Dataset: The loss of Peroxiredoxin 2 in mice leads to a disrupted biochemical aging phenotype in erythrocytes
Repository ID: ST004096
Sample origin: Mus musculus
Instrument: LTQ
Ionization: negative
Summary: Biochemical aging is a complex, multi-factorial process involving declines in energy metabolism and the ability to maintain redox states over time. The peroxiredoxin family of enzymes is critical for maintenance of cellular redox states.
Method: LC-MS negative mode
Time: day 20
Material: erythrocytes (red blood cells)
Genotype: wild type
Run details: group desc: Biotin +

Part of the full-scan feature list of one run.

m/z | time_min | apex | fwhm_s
499.7 | 4.54 | 9.5e2 | 7
387.3 | 4.55 | 1.9e3 | 15
365.3 | 4.55 | 1.8e3 | 7
340.9 | 4.55 | 1.6e3 | 10
273.1 | 4.55 | 1.4e3 | 5
624.2 | 4.55 | 1.1e3 | 3
463.0 | 4.56 | 1.4e3 | 7
409.3 | 4.56 | 1.2e3 | 4
532.5 | 4.56 | 1.2e3 | 7
384.9 | 4.56 | 1.2e3 | 7
514.9 | 4.56 | 1.2e3 | 8
322.5 | 4.56 | 1.2e3 | 1
558.4 | 4.56 | 9.4e2 | 8
477.3 | 4.56 | 9.3e2 | 3
577.9 | 4.56 | 2.5e3 | 4
370.6 | 4.56 | 2.2e3 | 12
170.3 | 4.56 | 1.6e3 | 10
546.1 | 4.56 | 1.6e3 | 7
353.0 | 4.56 | 1.5e3 | 3
308.5 | 4.56 | 1.1e3 | 5
412.6 | 4.56 | 1.1e3 | 7
519.6 | 4.56 | 9.6e2 | 6
437.2 | 4.56 | 9.5e2 | 4
174.3 | 4.57 | 7.6e3 | 2
272.7 | 4.57 | 2.2e3 | 10
285.2 | 4.57 | 2.0e3 | 6
320.6 | 4.57 | 2.0e3 | 39
445.5 | 4.57 | 1.5e3 | 3
491.7 | 4.57 | 1.1e3 | 1
508.8 | 4.57 | 1.0e3 | 2
478.0 | 4.57 | 9.6e2 | 3
356.3 | 4.58 | 2.6e3 | 4
280.4 | 4.58 | 2.2e3 | 9
327.2 | 4.58 | 2.2e3 | 5
458.3 | 4.58 | 2.0e3 | 5
303.4 | 4.58 | 1.9e3 | 5
385.7 | 4.58 | 1.4e3 | 3
479.9 | 4.58 | 1.3e3 | 3
358.7 | 4.58 | 1.3e3 | 5
390.5 | 4.58 | 1.2e3 | 5
442.9 | 4.58 | 1.2e3 | 4
360.2 | 4.58 | 9.4e2 | 2
478.8 | 4.59 | 1.1e3 | 3
514.5 | 4.59 | 9.5e2 | 3
442.3 | 4.59 | 9.5e2 | 4
552.3 | 4.59 | 9.3e2 | 4
299.2 | 4.60 | 3.4e3 | 4
402.1 | 4.60 | 1.4e3 | 4
429.9 | 4.60 | 1.1e3 | 3
596.9 | 4.60 | 9.4e2 | 3
311.2 | 4.60 | 4.2e3 | 3
239.1 | 4.60 | 3.4e3 | 3
396.2 | 4.60 | 2.1e3 | 6
345.3 | 4.60 | 1.8e3 | 6
451.0 | 4.60 | 1.3e3 | 3
556.2 | 4.60 | 1.2e3 | 2
673.1 | 4.61 | 2.3e3 | 2
226.5 | 4.61 | 2.2e3 | 10
264.9 | 4.61 | 1.9e3 | 6
524.1 | 4.61 | 1.8e3 | 7
407.8 | 4.61 | 1.6e3 | 6
431.7 | 4.61 | 1.5e3 | 2
325.0 | 4.61 | 1.3e3 | 4
376.1 | 4.61 | 1.2e3 | 5
274.1 | 4.61 | 1.1e3 | 6
414.7 | 4.61 | 1.0e3 | 10
568.1 | 4.61 | 9.4e2 | 5
271.2 | 4.62 | 2.7e3 | 5
476.2 | 4.62 | 1.4e3 | 6
540.2 | 4.62 | 1.2e3 | 8
447.9 | 4.62 | 1.2e3 | 3
368.6 | 4.62 | 1.1e3 | 2
632.2 | 4.62 | 1.1e3 | 4
371.2 | 4.62 | 1.1e3 | 3
302.9 | 4.62 | 1.0e3 | 4
573.8 | 4.62 | 9.7e2 | 2
316.8 | 4.63 | 4.0e3 | 3
262.2 | 4.63 | 2.6e3 | 2
309.2 | 4.63 | 1.6e3 | 13
585.8 | 4.63 | 1.4e3 | 8
263.1 | 4.63 | 1.2e3 | 3
437.8 | 4.63 | 1.2e3 | 7
432.9 | 4.63 | 1.1e3 | 2
630.0 | 4.63 | 1.0e3 | 4
444.6 | 4.63 | 9.7e2 | 3
502.5 | 4.63 | 1.9e3 | 14
476.7 | 4.63 | 1.6e3 | 5
409.6 | 4.63 | 1.3e3 | 3
489.6 | 4.63 | 1.0e3 | 4
590.9 | 4.63 | 9.4e2 | 3
328.5 | 4.64 | 2.4e3 | 9
416.8 | 4.64 | 2.2e3 | 9
512.9 | 4.64 | 2.0e3 | 3
405.5 | 4.64 | 2.0e3 | 3
427.0 | 4.64 | 1.6e3 | 4
860.0 | 4.64 | 1.3e3 | 3
448.5 | 4.64 | 1.1e3 | 10
858.9 | 4.64 | 9.7e2 | 3
328.8 | 4.65 | 4.1e3 | 6
265.4 | 4.65 | 2.5e3 | 6
524.5 | 4.65 | 2.3e3 | 4
327.6 | 4.65 | 1.9e3 | 5
484.6 | 4.65 | 1.6e3 | 13
462.6 | 4.65 | 1.6e3 | 5
588.1 | 4.65 | 1.6e3 | 3
605.2 | 4.65 | 1.4e3 | 8
583.4 | 4.65 | 1.3e3 | 7
268.5 | 4.65 | 1.2e3 | 7
385.3 | 4.65 | 1.2e3 | 6
473.2 | 4.65 | 9.8e2 | 4
376.9 | 4.66 | 6.5e3 | 2
329.3 | 4.66 | 4.8e3 | 2
586.7 | 4.66 | 4.5e3 | 1
460.4 | 4.66 | 2.1e3 | 5
566.3 | 4.66 | 2.0e3 | 3
339.1 | 4.66 | 1.7e3 | 5
482.3 | 4.66 | 1.4e3 | 7
577.5 | 4.66 | 1.4e3 | 5
354.3 | 4.66 | 1.4e3 | 7
413.3 | 4.66 | 1.1e3 | 5
490.5 | 4.66 | 1.0e3 | 6
494.5 | 4.66 | 9.8e2 | 3
609.7 | 4.66 | 9.6e2 | 7
228.3 | 4.66 | 3.9e3 | 13
156.5 | 4.66 | 2.5e3 | 4
503.5 | 4.66 | 1.8e3 | 2
386.6 | 4.66 | 1.8e3 | 2
561.9 | 4.66 | 1.3e3 | 2
545.7 | 4.66 | 1.2e3 | 7
353.3 | 4.66 | 1.1e3 | 6
576.9 | 4.66 | 1.0e3 | 5
714.3 | 4.66 | 9.9e2 | 4
450.6 | 4.66 | 9.9e2 | 2
266.4 | 4.67 | 5.9e3 | 3
308.6 | 4.67 | 1.5e3 | 5
216.2 | 4.67 | 1.5e3 | 7
367.7 | 4.68 | 1.7e3 | 4
460.8 | 4.68 | 1.6e3 | 9
434.4 | 4.68 | 1.3e3 | 13
381.9 | 4.68 | 1.3e3 | 4
510.7 | 4.68 | 1.1e3 | 3
500.1 | 4.68 | 9.5e2 | 7
533.0 | 4.68 | 9.5e2 | 5
264.4 | 4.69 | 3.1e3 | 6
671.1 | 4.69 | 2.1e3 | 2
246.2 | 4.69 | 2.1e3 | 13
355.2 | 4.69 | 2.0e3 | 3
518.6 | 4.69 | 1.4e3 | 6
563.2 | 4.69 | 1.4e3 | 3
584.3 | 4.69 | 1.4e3 | 4
662.4 | 4.69 | 1.3e3 | 3
459.9 | 4.69 | 1.3e3 | 5
523.6 | 4.69 | 1.2e3 | 9
572.5 | 4.69 | 1.2e3 | 3
399.3 | 4.69 | 1.1e3 | 4
471.3 | 4.69 | 1.1e3 | 5
404.8 | 4.69 | 1.1e3 | 3
506.5 | 4.69 | 1.1e3 | 4
288.8 | 4.69 | 9.4e3 | 2
524.8 | 4.69 | 2.4e3 | 3
272.9 | 4.69 | 1.8e3 | 7
448.8 | 4.69 | 1.3e3 | 5
347.4 | 4.69 | 1.2e3 | 3
234.2 | 4.69 | 1.1e3 | 9
620.4 | 4.69 | 1.1e3 | 6
458.7 | 4.69 | 1.1e3 | 2
407.8 | 4.69 | 1.1e3 | 4
310.3 | 4.69 | 1.0e3 | 5
468.2 | 4.69 | 9.6e2 | 12
423.3 | 4.69 | 9.5e2 | 5
440.5 | 4.70 | 5.2e3 | 40
272.7 | 4.70 | 3.0e3 | 4
456.5 | 4.70 | 1.5e3 | 8
618.0 | 4.70 | 1.2e3 | 3
538.3 | 4.70 | 1.1e3 | 7
594.2 | 4.70 | 1.0e3 | 6
241.2 | 4.71 | 3.3e3 | 27
407.7 | 4.71 | 2.2e3 | 15
429.1 | 4.71 | 1.7e3 | 9
564.1 | 4.71 | 1.3e3 | 3
240.2 | 4.71 | 1.1e3 | 4
438.1 | 4.71 | 9.6e2 | 4
524.1 | 4.72 | 4.8e3 | 3
192.1 | 4.72 | 2.5e3 | 3
325.0 | 4.72 | 2.0e3 | 4
328.5 | 4.72 | 1.7e3 | 6
479.3 | 4.72 | 1.2e3 | 8
347.1 | 4.72 | 1.1e3 | 4
252.5 | 4.72 | 1.1e3 | 3
520.1 | 4.72 | 1.1e3 | 6
526.3 | 4.72 | 1.0e3 | 2
384.5 | 4.72 | 1.0e3 | 5
591.5 | 4.72 | 2.0e3 | 3
329.3 | 4.72 | 1.7e3 | 6
504.4 | 4.72 | 1.5e3 | 3
570.7 | 4.72 | 1.2e3 | 4
469.5 | 4.72 | 1.1e3 | 5
542.2 | 4.73 | 2.2e3 | 5
176.2 | 4.73 | 1.7e3 | 4
439.4 | 4.73 | 1.7e3 | 3
272.3 | 4.73 | 1.2e3 | 3
745.6 | 4.73 | 1.1e3 | 4
560.2 | 4.73 | 1.0e3 | 16
418.5 | 4.74 | 4.4e3 | 2
374.6 | 4.74 | 1.7e3 | 3
484.5 | 4.74 | 1.5e3 | 2
429.7 | 4.74 | 1.2e3 | 8
491.5 | 4.74 | 1.2e3 | 5
507.3 | 4.74 | 1.2e3 | 4
400.0 | 4.74 | 1.1e3 | 4
478.5 | 4.74 | 9.8e2 | 5
453.8 | 4.75 | 1.8e3 | 4
408.9 | 4.75 | 1.7e3 | 4
288.3 | 4.75 | 1.6e3 | 3
462.0 | 4.75 | 1.2e3 | 6
390.9 | 4.75 | 1.0e3 | 6
523.0 | 4.75 | 9.5e2 | 5
592.1 | 4.75 | 2.8e3 | 5
270.3 | 4.75 | 2.1e3 | 5
350.6 | 4.75 | 2.0e3 | 9
454.4 | 4.75 | 1.9e3 | 7
340.4 | 4.75 | 1.4e3 | 3
324.7 | 4.75 | 1.4e3 | 6
492.3 | 4.75 | 1.2e3 | 3
415.6 | 4.75 | 1.1e3 | 5
194.3 | 4.76 | 2.2e3 | 17
428.8 | 4.76 | 1.5e3 | 4
451.3 | 4.76 | 1.3e3 | 6
365.8 | 4.76 | 1.2e3 | 5
456.9 | 4.76 | 1.1e3 | 6
501.1 | 4.76 | 1.0e3 | 4
368.6 | 4.76 | 9.6e2 | 4
617.5 | 4.77 | 1.4e3 | 3
532.1 | 4.77 | 1.3e3 | 4
517.1 | 4.77 | 1.2e3 | 5
345.9 | 4.77 | 1.2e3 | 4
393.7 | 4.77 | 1.2e3 | 4
289.0 | 4.77 | 1.1e3 | 4
506.9 | 4.77 | 9.5e2 | 10
266.4 | 4.78 | 4.7e3 | 2
502.1 | 4.78 | 2.9e3 | 9
310.4 | 4.78 | 1.5e3 | 2
338.1 | 4.78 | 1.5e3 | 2
367.2 | 4.78 | 1.2e3 | 3
322.6 | 4.78 | 1.2e3 | 3
646.5 | 4.78 | 1.0e3 | 5
252.0 | 4.78 | 2.3e3 | 3
417.0 | 4.78 | 1.9e3 | 4
436.8 | 4.78 | 1.8e3 | 19
659.4 | 4.78 | 1.7e3 | 3
524.6 | 4.78 | 1.5e3 | 4
623.8 | 4.78 | 1.3e3 | 2
475.6 | 4.78 | 1.3e3 | 4
473.5 | 4.78 | 1.2e3 | 5
536.4 | 4.78 | 1.2e3 | 1
399.4 | 4.78 | 1.2e3 | 7
354.9 | 4.78 | 1.1e3 | 7
259.2 | 4.78 | 1.1e3 | 6
546.5 | 4.78 | 1.0e3 | 8
140.3 | 4.79 | 1.7e3 | 11
582.2 | 4.79 | 1.3e3 | 1
546.9 | 4.79 | 1.1e3 | 5
454.8 | 4.80 | 1.5e3 | 3
534.4 | 4.80 | 1.3e3 | 4
473.9 | 4.80 | 1.3e3 | 8
482.0 | 4.80 | 1.2e3 | 9
369.7 | 4.80 | 1.2e3 | 5
325.7 | 4.80 | 1.2e3 | 3
427.7 | 4.80 | 1.1e3 | 9
394.3 | 4.80 | 1.1e3 | 10
352.1 | 4.80 | 1.1e3 | 4
395.3 | 4.81 | 1.6e3 | 10
542.8 | 4.81 | 1.3e3 | 5
466.3 | 4.81 | 1.1e3 | 5
446.1 | 4.81 | 1.1e3 | 3
664.6 | 4.81 | 1.1e3 | 4
524.2 | 4.81 | 3.5e3 | 4
376.5 | 4.81 | 1.7e3 | 4
226.2 | 4.81 | 1.4e3 | 10
575.5 | 4.81 | 1.4e3 | 2
484.6 | 4.81 | 1.3e3 | 4
431.3 | 4.81 | 1.3e3 | 6
404.0 | 4.81 | 1.2e3 | 4
449.7 | 4.81 | 1.0e3 | 6
642.6 | 4.81 | 1.0e3 | 5
384.1 | 4.81 | 9.6e2 | 5
406.2 | 4.81 | 9.4e2 | 4
440.0 | 4.82 | 3.6e3 | 1
443.5 | 4.82 | 2.6e3 | 2
442.2 | 4.82 | 1.8e3 | 4
383.0 | 4.82 | 1.4e3 | 4
541.6 | 4.82 | 1.4e3 | 3
447.9 | 4.82 | 1.1e3 | 9
488.5 | 4.82 | 1.0e3 | 6
506.6 | 4.82 | 1.0e3 | 3
486.1 | 4.82 | 1.0e3 | 6
380.0 | 4.83 | 7.3e3 | 3
441.5 | 4.83 | 3.2e3 | 2
381.8 | 4.83 | 2.6e3 | 2
442.8 | 4.83 | 2.2e3 | 5
341.2 | 4.83 | 2.0e3 | 6
501.7 | 4.83 | 1.8e3 | 2
508.0 | 4.83 | 1.4e3 | 5
445.0 | 4.83 | 1.4e3 | 6
500.6 | 4.83 | 1.3e3 | 2
362.3 | 4.83 | 1.3e3 | 5
479.5 | 4.83 | 1.2e3 | 4
385.3 | 4.83 | 1.1e3 | 4
336.8 | 4.83 | 1.1e3 | 7
450.6 | 4.83 | 9.7e2 | 6
363.3 | 4.84 | 1.7e3 | 6
471.8 | 4.84 | 1.3e3 | 7
358.7 | 4.84 | 9.8e2 | 5
450.2 | 4.84 | 9.5e2 | 5
400.9 | 4.85 | 3.0e3 | 15
270.4 | 4.85 | 1.9e3 | 8
142.3 | 4.85 | 1.8e3 | 8
272.5 | 4.85 | 1.5e3 | 3
373.5 | 4.85 | 1.5e3 | 7
556.7 | 4.85 | 1.2e3 | 5
480.4 | 4.85 | 1.1e3 | 6
532.6 | 4.85 | 1.0e3 | 3
651.8 | 4.85 | 9.7e2 | 3
671.2 | 4.85 | 1.2e3 | 4
646.1 | 4.85 | 1.1e3 | 4
717.0 | 4.85 | 1.1e3 | 2
452.4 | 4.85 | 1.0e3 | 5
447.0 | 4.85 | 1.0e3 | 5
492.6 | 4.85 | 9.5e2 | 2
266.4 | 4.86 | 6.0e3 | 2
386.5 | 4.86 | 1.5e3 | 4
538.6 | 4.86 | 1.2e3 | 9
616.6 | 4.86 | 1.0e3 | 4
501.1 | 4.86 | 1.0e3 | 4
344.5 | 4.87 | 9.1e3 | 3
238.2 | 4.87 | 3.7e3 | 2
340.6 | 4.87 | 2.2e3 | 3
353.2 | 4.87 | 1.8e3 | 6
337.5 | 4.87 | 1.3e3 | 3
439.2 | 4.87 | 1.3e3 | 6
570.9 | 4.87 | 1.1e3 | 4
550.8 | 4.87 | 9.4e2 | 3
334.6 | 4.88 | 6.3e3 | 41
343.5 | 4.88 | 6.2e3 | 2
342.5 | 4.88 | 4.2e3 | 3
341.4 | 4.88 | 3.1e3 | 2
280.3 | 4.88 | 2.4e3 | 4
273.0 | 4.88 | 2.0e3 | 2
338.5 | 4.88 | 1.6e3 | 4
398.9 | 4.88 | 1.5e3 | 5
661.7 | 4.88 | 1.5e3 | 3
416.5 | 4.88 | 1.4e3 | 3
605.8 | 4.88 | 9.6e2 | 6
328.6 | 4.88 | 2.5e3 | 3
329.4 | 4.88 | 2.0e3 | 4
407.3 | 4.88 | 2.0e3 | 3
491.8 | 4.88 | 1.4e3 | 3
480.8 | 4.88 | 1.1e3 | 3
322.4 | 4.88 | 9.9e2 | 2
515.2 | 4.88 | 9.5e2 | 3
516.3 | 4.89 | 1.9e3 | 4
517.3 | 4.89 | 1.9e3 | 3
324.4 | 4.89 | 1.6e3 | 2
472.2 | 4.89 | 1.3e3 | 3
308.6 | 4.89 | 1.1e3 | 5
583.9 | 4.89 | 9.8e2 | 2
449.4 | 4.89 | 9.8e2 | 2
542.3 | 4.90 | 1.6e3 | 5
518.2 | 4.90 | 1.3e3 | 6
323.3 | 4.90 | 1.3e3 | 4
685.2 | 4.91 | 1.3e3 | 10
468.8 | 4.91 | 1.3e3 | 7
351.2 | 4.91 | 1.1e3 | 6
204.1 | 4.91 | 1.1e3 | 10
426.0 | 4.91 | 1.0e3 | 5
310.3 | 4.91 | 9.9e2 | 5
325.2 | 4.91 | 4.0e3 | 2
217.0 | 4.91 | 1.8e3 | 15
629.6 | 4.91 | 1.7e3 | 3
484.4 | 4.91 | 1.6e3 | 3
443.4 | 4.91 | 1.4e3 | 1
550.3 | 4.91 | 1.3e3 | 3
451.6 | 4.91 | 1.3e3 | 7
686.5 | 4.91 | 1.2e3 | 3
263.1 | 4.91 | 1.0e3 | 3
261.2 | 4.92 | 4.3e3 | 2
303.0 | 4.92 | 4.0e3 | 2
857.5 | 4.92 | 3.4e3 | 4
432.8 | 4.92 | 2.9e3 | 3
345.2 | 4.92 | 2.5e3 | 4
405.3 | 4.92 | 2.5e3 | 2
168.1 | 4.92 | 2.4e3 | 13
348.6 | 4.92 | 2.3e3 | 2
259.0 | 4.92 | 2.1e3 | 4
248.2 | 4.92 | 1.9e3 | 3
658.9 | 4.92 | 1.7e3 | 3
763.2 | 4.92 | 1.7e3 | 3
626.8 | 4.92 | 1.7e3 | 2
472.1 | 4.92 | 1.6e3 | 3
508.3 | 4.92 | 1.5e3 | 3
